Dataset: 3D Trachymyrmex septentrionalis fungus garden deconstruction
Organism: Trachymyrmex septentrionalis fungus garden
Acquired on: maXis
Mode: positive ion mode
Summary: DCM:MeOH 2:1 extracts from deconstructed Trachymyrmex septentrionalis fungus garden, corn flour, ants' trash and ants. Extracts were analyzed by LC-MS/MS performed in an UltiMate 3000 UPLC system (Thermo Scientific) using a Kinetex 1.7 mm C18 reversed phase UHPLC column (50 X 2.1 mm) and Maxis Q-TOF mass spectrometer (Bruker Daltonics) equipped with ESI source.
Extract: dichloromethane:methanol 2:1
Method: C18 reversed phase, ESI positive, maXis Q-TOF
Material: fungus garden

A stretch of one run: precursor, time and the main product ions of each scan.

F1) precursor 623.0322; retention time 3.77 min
strong (>30%): 477.9887 540.0055 558.0167 623.0317
medium (5-30%): 289.9432 331.9531 351.9609 353.9560 373.9617 393.9697 413.9757 415.9711 455.9869 457.9821 475.9937 541.0098
weak (<5%): 287.9474 290.9264 291.9396 395.9672 478.9879 559.0182

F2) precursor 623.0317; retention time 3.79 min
strong (>30%): 477.9893 540.0062 558.0179 623.0317
medium (5-30%): 289.9429 291.9388 331.9530 351.9587 393.9699 413.9762 415.9724 455.9876 457.9841 475.9935 478.9910 541.0082
weak (<5%): 269.9383 287.9464 329.9600 353.9553 373.9640 559.0203

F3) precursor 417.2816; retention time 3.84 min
strong (>30%): 417.2827
medium (5-30%): 163.0713 202.1089 302.1010 415.1860
weak (<5%): 115.0776 144.0578 151.0314 157.0844 178.1198 205.0115 217.1051 234.1119 254.1357 264.1097 302.0628 326.0941 333.1378 337.1973 354.1756 364.1793 400.0771

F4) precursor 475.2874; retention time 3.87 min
strong (>30%): 275.1089 457.2740 475.2874
medium (5-30%): 261.1353 276.1139 458.2749
weak (<5%): 115.0854 140.9999 161.1311 181.0639 185.0977 198.1492 199.1189 214.0486 217.1070 292.1313 400.0580 417.2789 447.1397 456.2847 457.2104 459.2858

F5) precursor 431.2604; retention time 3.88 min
strong (>30%): 413.2506 431.2595
medium (5-30%): 217.1041 231.0845 395.2389 414.2508
weak (<5%): 123.1186 182.0451 201.0448 202.1070 218.1071 229.0642 232.0862 355.2416 357.1925 373.2585 374.2516 396.2318 413.1328 415.2537

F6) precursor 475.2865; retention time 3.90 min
strong (>30%): 275.1106 457.2765 475.2882
medium (5-30%): 261.1315 276.1099 458.2860
weak (<5%): 166.0536 195.1188 196.1143 207.0543 217.1092 262.1429 277.1134 299.1219 304.1380 376.8661 399.2735 400.2758 417.2750 458.2253 459.2850 473.2769

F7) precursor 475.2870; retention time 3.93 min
strong (>30%): 275.1106 457.2786 475.2879
medium (5-30%): 276.1134 417.2827 439.2641 440.2677 458.2804
weak (<5%): 217.1015 261.1327 277.1163 381.2559 383.2012 384.2098 399.2708 441.2664 459.2820 473.2696

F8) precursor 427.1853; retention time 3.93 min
strong (>30%): 178.0506 234.1135
medium (5-30%): 192.0676 202.1087 235.1160 266.0813 324.2157
weak (<5%): 123.1201 145.0492 162.0809 166.0536 167.0583 179.0540 184.1340 193.0647 197.1719 203.1076 218.0444 228.1242 236.0539 285.1795 327.2365

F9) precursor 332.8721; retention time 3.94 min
strong (>30%): 202.1091 216.1236
medium (5-30%): 97.0678 99.0478 115.0434 123.1214 143.0938 145.0497 146.0513 159.0672 214.0849 217.1346 218.1343 238.8638 242.1395 245.1438 277.1059 284.1886
weak (<5%): 188.0895 227.0542 227.1403 256.1637

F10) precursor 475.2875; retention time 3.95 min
strong (>30%): 275.1104 457.2745 475.2877
medium (5-30%): 276.1135 399.2734 439.2651 458.2830
weak (<5%): 187.1018 217.1023 218.1066 261.1324 275.0676 337.2083 381.2602 383.2039 401.2188 417.2868 418.2820 440.2748 441.2685 459.2805 473.2595

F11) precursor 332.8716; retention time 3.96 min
strong (>30%): 202.1070 216.1233
medium (5-30%): 95.0777 99.0443 101.0274 123.1161 143.0935 145.0492 159.0682 162.0727 185.0988 203.1120 217.1255 227.1398 242.1452 245.1529 287.0786 324.2136 331.1977
weak (<5%): 145.1065 228.1316 313.2231

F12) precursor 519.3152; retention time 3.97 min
strong (>30%): 319.1356 501.3038 519.3161
medium (5-30%): 261.1299 320.1373 483.2947 502.3066
weak (<5%): 209.0991 249.1587 250.1169 257.1649 294.9558 305.1600 313.1455 321.1488 385.1180 443.2934 444.3055 461.3056 462.2931 484.2999 503.2970

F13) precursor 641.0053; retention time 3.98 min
strong (>30%): 213.1231 602.0250 603.0162
medium (5-30%): 204.0700 214.1300 267.0813 289.0953 312.0523 337.2019 342.9398 345.1799 365.1399 413.0147 414.2393 433.2430 478.0004 499.2899 518.0115 540.0137 568.2975 596.0054 604.0339

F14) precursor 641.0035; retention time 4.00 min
strong (>30%): 602.0230
medium (5-30%): 202.1044 435.9796 582.0258 603.0239 641.0039
weak (<5%): 131.0589 248.9753 328.1832 341.2407 350.8873 354.0517 363.1802 455.9777 491.0713 525.2369 539.9963 562.0262 579.2963 621.3104 622.3588 637.9529

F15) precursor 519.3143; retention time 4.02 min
strong (>30%): 319.1385 519.3151
medium (5-30%): 159.0564 185.1003 205.0566 232.1001 261.1317 320.1346 461.3092 501.3100 502.3078 517.2894
weak (<5%): 102.0850 136.0097 137.0814 195.0804 245.1485 286.0932 317.1205 342.8983 484.3012 495.1773

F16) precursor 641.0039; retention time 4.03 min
strong (>30%): 602.0226
medium (5-30%): 213.1154 235.1226 291.1800 333.1992 449.1670 453.2581 540.0118 546.2129 603.0240 622.0344 623.0285 637.4305
weak (<5%): 315.1842 336.0797 346.2872 439.7141 455.9702 582.0267 609.2286 637.9803 638.4093

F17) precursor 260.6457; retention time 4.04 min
strong (>30%): 126.0259 127.0341 170.0760 185.0982 186.1044
medium (5-30%): 99.0160 107.0502 121.0646 135.1202 152.0050 163.1135 171.1152 177.1279 191.1414 202.1063 229.0891 230.0971 235.1316
weak (<5%): 175.1123 178.1316 187.0859 187.1082

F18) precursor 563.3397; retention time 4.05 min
strong (>30%): 363.1612 545.3278 563.3391
medium (5-30%): 364.1656 527.3209 546.3299
weak (<5%): 113.0705 126.0619 160.0616 163.0406 184.1762 185.0892 281.0753 305.1684 317.0639 349.1908 364.1378 431.1586 471.2546 473.2087 505.3377 528.3187

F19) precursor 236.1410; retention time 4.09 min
strong (>30%): 136.0537 142.1237
medium (5-30%): 107.0841 124.1171 138.0512 143.1266 176.9631 178.0276 185.9188 202.1140 236.1403

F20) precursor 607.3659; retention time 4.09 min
strong (>30%): 607.3641
medium (5-30%): 407.1851 571.3456 589.3463 590.3572
weak (<5%): 104.0461 184.1727 237.0905 246.0402 263.0455 269.0663 269.1109 281.0608 328.1148 359.1694 399.1649 406.7641 408.1923 485.2906 550.3529 572.3495 591.3480

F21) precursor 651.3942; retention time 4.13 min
strong (>30%): 651.3907
medium (5-30%): 451.2122 633.3781
weak (<5%): 125.1028 162.0688 234.1024 249.1088 268.0958 269.1021 275.0356 301.1282 371.1715 385.0586 397.0326 433.0982 443.1623 473.1766 487.1722 488.0632 615.3608 633.3181 634.3848

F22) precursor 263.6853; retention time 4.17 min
strong (>30%): 102.0936 202.1070
medium (5-30%): 103.0935 108.0907 109.0961 123.1194 145.0490 146.0581 157.0029 162.0714 169.1023 175.1198 179.0112 184.0984 185.1144 186.1050 193.1427 203.1125 228.1346 243.0552 245.0239 250.0950

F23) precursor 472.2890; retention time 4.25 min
strong (>30%): 216.1228 258.1699
medium (5-30%): 101.0272 123.1173 145.0524 159.0669 201.1147 217.1263 242.1382 259.1725 324.2196 457.2833 472.2900
weak (<5%): 102.0913 115.0407 160.0757 202.1114 243.1359 257.1123 275.1074 284.1890 371.2131

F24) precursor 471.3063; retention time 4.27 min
strong (>30%): 123.1181 202.1075 216.1245 258.1710 324.2151 371.2166 471.3044
medium (5-30%): 99.0439 102.0917 145.0513 162.0772 183.1747 201.1140 203.1136 217.1256 242.1378 284.1878 302.1992 325.2181 331.1870 372.2290 424.3034

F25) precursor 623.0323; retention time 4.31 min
strong (>30%): 477.9894 540.0060 623.0315
medium (5-30%): 289.9416 331.9535 351.9586 353.9546 393.9698 413.9752 415.9721 455.9872 457.9841 475.9929 541.0090 558.0162
weak (<5%): 269.9360 290.9293 311.9500 333.9487 373.9640 395.9663 478.9871

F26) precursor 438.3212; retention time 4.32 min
strong (>30%): 298.1994 338.2316 438.3191
medium (5-30%): 124.1171 151.1541 177.1353 195.1396 202.1068 299.2112 339.2316 340.2316 388.2424
weak (<5%): 166.1634 191.0260 239.1490 278.1192 302.2198 322.6962 337.2054 339.3850 341.2358 349.2468

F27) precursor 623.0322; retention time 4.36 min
strong (>30%): 477.9886 540.0060 623.0323
medium (5-30%): 289.9447 331.9547 351.9610 393.9696 413.9775 415.9730 455.9864 457.9839 475.9939 541.0084 558.0164
weak (<5%): 269.9391 287.9484 333.9499 353.9561 395.9658 478.9831 559.0219

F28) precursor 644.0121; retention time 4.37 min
strong (>30%): 602.0164 644.0117
medium (5-30%): 163.1119 189.0039 215.0386 226.1219 243.0918 285.1312 290.9872 331.2233 364.9826 453.9889 497.2626 518.0146 532.9446 581.9869 603.0217 605.0470 607.3902 622.0188 637.9695 641.0029

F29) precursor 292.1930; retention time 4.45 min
strong (>30%): 145.0516 202.1087 216.1252
medium (5-30%): 95.0915 102.0964 103.0980 110.0946 123.0836 123.1272 143.0979 158.0562 159.0627 160.0641 171.1312 179.1437 193.1437 203.1148 209.1284 229.0284 234.1832 245.1507 246.1322

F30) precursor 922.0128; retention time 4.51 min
strong (>30%): 922.0133
medium (5-30%): 191.0612 248.9167 254.1751 301.0833 301.1326 500.1586 624.6857 699.2387
weak (<5%): 185.1872 213.1219 251.1560 319.8727 350.1667 409.1423 441.0312 612.1801 678.3708 790.0043 843.3649

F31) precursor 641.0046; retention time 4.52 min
strong (>30%): 602.0208
medium (5-30%): 159.0750 268.0939 373.9733 380.8623 540.0214 582.0158 603.0238 604.0025 604.0333 622.0359 641.0101
weak (<5%): 108.0931 214.9126 239.0871 306.1208 313.1913 330.0783 359.2450 412.9768 457.0135 552.1538

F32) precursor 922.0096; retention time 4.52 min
strong (>30%): 922.0143
medium (5-30%): 147.0258 242.1378 275.1262 294.8763 298.1087 307.1911 354.8735 374.2440 467.2501 496.3324 509.2870 622.0234 656.3716 701.0295 742.9935 790.0140

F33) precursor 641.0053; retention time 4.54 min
strong (>30%): 602.0166
medium (5-30%): 135.0085 153.0526 161.0890 188.9722 202.1062 206.1213 250.0135 366.8600 414.9829 521.9938 525.3043 540.0095 562.0051 581.9896 603.0289 622.0312 624.2831
weak (<5%): 208.0471 300.0629 383.1636 638.9824

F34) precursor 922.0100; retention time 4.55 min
strong (>30%): 922.0193
medium (5-30%): 136.9224 169.1049 199.1390 203.1106 229.1504 333.1467 335.1642 344.8634 349.1646 393.1415 410.9998 459.1247 485.1971 491.1672 515.9417 602.0109 644.0165 660.8281 737.1251 789.0433 837.1315

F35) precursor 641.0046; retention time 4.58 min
strong (>30%): 364.0466 602.0206
medium (5-30%): 121.0849 164.0265 253.0087 263.1393 264.1470 287.1040 290.1335 312.0436 315.1105 334.9760 338.0659 346.0371 365.0366 367.0458 384.0612 385.1771 387.2117 603.0131 603.0807 641.0016

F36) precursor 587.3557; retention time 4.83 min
strong (>30%): 202.1053 305.1738 371.2190
medium (5-30%): 123.1188 145.0531 160.0572 203.1160 216.1239 217.1230 228.1261 273.1472 306.1775 324.2124 325.2237 372.2169 384.1721 393.9673 413.9810 463.2199 558.0036 564.2682 585.3187

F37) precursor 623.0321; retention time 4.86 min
strong (>30%): 477.9893 540.0065 558.0173 623.0322
medium (5-30%): 289.9420 331.9535 351.9605 393.9703 413.9759 415.9724 455.9868 457.9837 475.9938 541.0080
weak (<5%): 287.9481 290.9279 291.9381 333.9503 353.9554 391.9756 478.9886 559.0178

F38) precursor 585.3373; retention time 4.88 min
strong (>30%): 216.1232
medium (5-30%): 123.1148 159.0650 202.1087 217.1264 242.1363 371.2096 558.0178 585.3300
weak (<5%): 99.0500 102.0935 175.1125 182.9729 203.1140 217.0972 218.1328 298.2001 299.0782 324.2190 349.2000 367.2602 372.2240

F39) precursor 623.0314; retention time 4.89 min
strong (>30%): 477.9893 540.0057 558.0163 623.0319
medium (5-30%): 287.9468 289.9431 331.9530 351.9606 393.9697 413.9769 415.9729 455.9871 457.9819 475.9927 541.0088
weak (<5%): 269.9370 329.9583 333.9471 353.9554 373.9637 478.9887 559.0237

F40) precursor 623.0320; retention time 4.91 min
strong (>30%): 477.9884 540.0060 558.0161 623.0312
medium (5-30%): 269.9366 289.9408 331.9546 351.9590 393.9695 413.9778 415.9729 455.9867 457.9840 475.9928 478.9879 541.0072
weak (<5%): 287.9468 290.9257 291.9406 353.9565 373.9637 559.0221

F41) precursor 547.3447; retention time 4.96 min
strong (>30%): 363.1619 529.3358 547.3464
medium (5-30%): 305.1577 364.1653 530.3401
weak (<5%): 102.0954 199.0899 222.0402 224.0354 245.0708 247.0043 262.1232 307.0002 324.2232 365.1713 411.2275 471.3224 489.3340 524.1682 531.3385 545.3300

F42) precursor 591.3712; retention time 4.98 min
strong (>30%): 573.3588 591.3705
medium (5-30%): 407.1891 515.3547 574.3679
weak (<5%): 142.9401 161.1012 178.0559 207.0146 208.1217 331.2256 349.1849 362.9205 392.1129 408.1895 409.2041 531.3495 533.3674 534.3631 573.2593 575.3624 589.3566

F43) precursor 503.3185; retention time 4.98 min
strong (>30%): 319.1363 485.3065 503.3177
medium (5-30%): 261.1339 320.1408 486.3141
weak (<5%): 153.0063 211.0428 255.1214 269.0782 277.2080 301.1192 319.2226 320.0873 321.1327 339.2297 427.3020 445.3165 446.3159 485.1719 486.2203 487.3131

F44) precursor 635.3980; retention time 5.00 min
strong (>30%): 617.3893 635.3985
medium (5-30%): 451.2135 618.3891
weak (<5%): 131.0463 241.1878 264.0421 269.0700 286.9337 349.1883 365.1651 371.1808 451.1371 452.1865 452.2260 453.2204 559.3867 560.3818 577.3976 578.3922 619.3941 633.3756

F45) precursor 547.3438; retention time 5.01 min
strong (>30%): 363.1622 529.3338 547.3448
medium (5-30%): 305.1541 364.1630 471.3348 489.3358 530.3381
weak (<5%): 153.0029 213.1535 246.0291 306.1611 319.1511 347.1543 365.1654 371.1805 372.1811 385.2690 490.3514 530.2547 531.3428 545.3318

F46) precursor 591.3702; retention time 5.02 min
strong (>30%): 573.3613 591.3710
medium (5-30%): 407.1863 574.3654
weak (<5%): 195.1046 202.1034 219.0963 239.1421 259.0868 321.2454 325.2154 349.1821 350.1873 370.0404 389.1734 408.1932 515.3501 516.3677 533.3682 534.3605 535.4083 575.3546

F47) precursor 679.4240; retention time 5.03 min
strong (>30%): 679.4264
medium (5-30%): 495.2394 661.4134
weak (<5%): 133.0924 143.0725 161.0158 163.1016 213.0511 248.9077 307.1381 309.0880 337.2247 348.1294 352.2104 366.1671 463.1451 496.2413 582.3047 621.4223 661.2323 662.4175 663.4174

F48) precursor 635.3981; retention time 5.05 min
strong (>30%): 635.3966
medium (5-30%): 451.2130 617.3842 618.3942
weak (<5%): 175.1197 178.0499 239.1592 329.2092 332.1953 371.2104 389.1755 393.2037 452.2203 515.3537 559.3812 577.3940 578.3934 579.3797 598.0061 619.3929 622.0343

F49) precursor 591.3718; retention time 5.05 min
strong (>30%): 573.3637 591.3698
medium (5-30%): 407.1875 408.1859 533.3633 574.3825
weak (<5%): 123.1151 133.0835 216.1157 219.1368 234.0984 254.9612 276.8402 285.1331 316.1948 336.2811 349.1888 409.1819 413.0221 446.3037 531.1539 575.3833

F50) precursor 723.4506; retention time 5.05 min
strong (>30%): 723.4498
medium (5-30%): 202.1091 539.2671 705.4401
weak (<5%): 161.0152 181.0897 190.9631 247.9487 251.0757 305.0104 423.0056 435.0287 440.2364 460.9747 465.3099 487.0394 541.2770 567.3575 607.0335 621.0361 622.0264 665.4310

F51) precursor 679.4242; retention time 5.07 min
strong (>30%): 679.4256
medium (5-30%): 495.2449 661.4156 662.4143
weak (<5%): 166.1019 251.1469 254.9113 279.1303 349.0049 355.1805 385.1949 437.2430 483.0598 496.2404 600.3611 603.4063 621.4230 622.4194 623.4216 661.3422 663.4235 677.3878

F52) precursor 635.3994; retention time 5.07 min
strong (>30%): 635.3964
medium (5-30%): 109.1083 226.1001 299.0880 299.1486 395.2450 451.2096 544.9979 577.3787 617.3862 618.3934
weak (<5%): 130.0909 142.0910 195.1331 269.0652 324.2073 349.1939 367.1775 373.1591 377.2062 521.0620 622.0253

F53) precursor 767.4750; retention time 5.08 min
strong (>30%): 767.4788
medium (5-30%): 290.9707 356.1820 465.0838 476.2967 701.4026 705.9775 749.4759
weak (<5%): 123.1130 133.0622 173.0974 176.0666 181.1175 226.1195 234.1155 309.0881 372.2191 463.0305 531.0775 583.2875 664.2922 707.1577

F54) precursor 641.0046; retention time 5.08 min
strong (>30%): 333.2038 334.2115 602.0269
medium (5-30%): 103.0772 111.1184 133.0915 164.9322 179.0520 191.0785 207.1201 216.1265 334.1853 335.2547 367.1973 427.1352 478.9696 540.0023 599.2003 603.0375 603.9932 622.0394 641.0140

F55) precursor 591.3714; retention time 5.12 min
strong (>30%): 591.3708
medium (5-30%): 407.1885
weak (<5%): 115.1126 147.0416 152.1052 193.0839 216.1269 281.0818 283.1063 328.1651 331.1753 335.2201 337.2080 349.1677 385.1783 408.1904 409.1949 411.9896 533.3577 573.3448 574.3536 589.3675

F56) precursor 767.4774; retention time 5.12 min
strong (>30%): 453.1881 454.1911 767.4782
medium (5-30%): 97.1016 333.1973 334.2051 335.2140 337.0988 368.1760 455.1889 519.1987 520.1233 686.7856 749.4661
weak (<5%): 129.0865 137.0592 177.1135 219.1194 268.1093 303.1302 354.0377 464.8889

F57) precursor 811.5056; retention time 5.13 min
strong (>30%): 811.5034
medium (5-30%): 103.0436 131.0670 166.0977 195.1009 209.1129 223.0922 297.1390 300.1324 325.1262 333.2071 361.1839 367.1823 368.1807 385.1829 453.1828 464.0721 499.3322 551.2544 659.3940 793.4863 794.4990

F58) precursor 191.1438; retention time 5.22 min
strong (>30%): 107.0507
medium (5-30%): 103.0580 108.0543 121.0668 135.0799 149.0974
weak (<5%): 105.0733 110.9765 122.0691 123.0891 136.0822 137.0224 139.9895 149.0300 160.9918 161.0120 169.0222 175.0573 184.0283

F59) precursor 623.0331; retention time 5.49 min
strong (>30%): 477.9890 540.0056 558.0154 623.0312
medium (5-30%): 283.0198 287.9484 289.9451 331.9537 351.9601 393.9711 413.9769 415.9710 455.9879 457.9839 475.9937 541.0074
weak (<5%): 291.9366 353.9590 373.9634 478.9850

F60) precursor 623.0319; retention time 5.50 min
strong (>30%): 477.9875 540.0056 558.0164 623.0305
medium (5-30%): 289.9432 331.9546 351.9600 393.9695 413.9754 415.9715 455.9861 457.9828 475.9926 541.0088
weak (<5%): 245.9373 283.0190 287.9477 329.9581 353.9557 395.9662 478.9902 559.0187

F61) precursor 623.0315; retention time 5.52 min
strong (>30%): 477.9889 540.0059 558.0173 623.0326
medium (5-30%): 289.9434 331.9544 351.9599 353.9579 393.9703 413.9762 415.9719 455.9874 457.9847 475.9935 541.0109
weak (<5%): 125.9927 204.9745 290.9283 333.9513 395.9669 478.9899 559.0219

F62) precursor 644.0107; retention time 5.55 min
strong (>30%): 331.1906 335.2182
medium (5-30%): 186.1073 230.0945 289.0006 332.1891 333.1993 334.2035 336.2205 363.1865 363.2186 364.2174 602.0240 644.0114
weak (<5%): 99.0456 127.0397 128.0801 317.2304 323.2173 370.2475 465.2846 617.9602

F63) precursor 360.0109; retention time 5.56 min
strong (>30%): 193.1193 194.1259 313.1761 323.2208 358.2154
medium (5-30%): 99.0817 143.0910 145.0501 147.0749 162.0728 166.1675 175.0997 203.1088 209.1125 265.1362 291.1909 292.1991 317.1872 324.2240 331.1880 345.1965 347.1396
